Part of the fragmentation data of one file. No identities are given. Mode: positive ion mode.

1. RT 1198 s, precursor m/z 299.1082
**over 30%** 211.0665	271.1345
**10 to 30%** 225.0220	272.2100	280.0964	281.1291
**up to 10%** 179.2098	213.2075	226.1396	239.2082	253.1525	255.2145	263.2256	282.2511

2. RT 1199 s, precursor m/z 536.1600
**over 30%** 281.0782	503.0060	516.9631	518.1261	519.0066
**10 to 30%** 489.0110	490.0151	534.5514
**up to 10%** 298.9989	450.6897	476.0919	491.1405	498.9823	499.9324

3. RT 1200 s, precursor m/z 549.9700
**over 30%** 531.1910	532.0400
**10 to 30%** 502.9092	503.9551	514.0707	530.3870	533.0298
**up to 10%** 436.4285	452.9681	489.2561	505.2324	512.9916	540.0054	541.0045

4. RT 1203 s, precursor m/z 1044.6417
**over 30%** 463.3728	707.4948	708.4683	801.5342	932.6270
**10 to 30%** 464.4059	595.4604	729.5957	800.5575	802.5905	815.5562	973.7662	1017.7130	1027.7390

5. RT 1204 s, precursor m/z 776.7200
**over 30%** 413.4252	757.9878	759.0472
**10 to 30%** 385.4430	690.8095	691.6810	729.6956	739.8707	743.4667	753.7598	757.3033	766.7374
**up to 10%** 677.1915	740.9860

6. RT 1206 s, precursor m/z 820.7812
**over 30%** 801.8252	802.7111	803.5448
**10 to 30%** 735.7816	751.8087	753.9152	761.3190	773.6429	776.1115	783.8312	787.3577
**up to 10%** 729.0808	774.5391	789.4496

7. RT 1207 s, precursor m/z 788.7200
**over 30%** 770.0286	770.8446	779.4991
**10 to 30%** 536.5327	702.8324	704.2224	721.6722	729.8514	731.0303	742.0063	743.0941	758.7091	769.1360	771.5070

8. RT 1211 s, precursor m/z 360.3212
**over 30%** 191.1574	325.0764	342.1019	343.1572
**10 to 30%** 179.1997	192.1074	291.1322	292.8804	299.2596	300.8726	313.1763	316.3112	316.9990	341.2833

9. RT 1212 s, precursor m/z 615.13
**over 30%** 596.0075	596.9879
**10 to 30%** 357.2026	554.0718	555.1162	557.2612	568.1587	569.1245	577.9631	578.9989	595.1599	598.0366	604.7463
**up to 10%** 571.8657

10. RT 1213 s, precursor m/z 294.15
**over 30%** 275.1443
**10 to 30%** 224.9937	233.0498	247.1071	248.1535	249.0848	262.9440	276.1961
**up to 10%** 181.1042	205.1539	221.1849	222.1683	235.1946	265.0545

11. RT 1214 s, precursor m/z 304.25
**over 30%** 257.1535	285.1147	286.1205	287.0926
**10 to 30%** 135.0992	215.1125	218.9645	231.1103	235.0998	244.1582	245.1945	258.1390	259.1625	267.0794

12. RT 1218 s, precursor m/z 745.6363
**over 30%** 726.4343	727.2198	728.0560	736.2356
**10 to 30%** 615.8817	629.0438	659.7412	684.4626	686.8976	698.9083	708.9286	709.7943	729.0073	735.4630

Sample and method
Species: Bacillus
Acquired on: LTQ FT
Material: bacterial colony
Method: nanoDESI LTQ FT
Study: MS/MS networking guided analysis of molecule and gene cluster families - Figure 1
MassIVE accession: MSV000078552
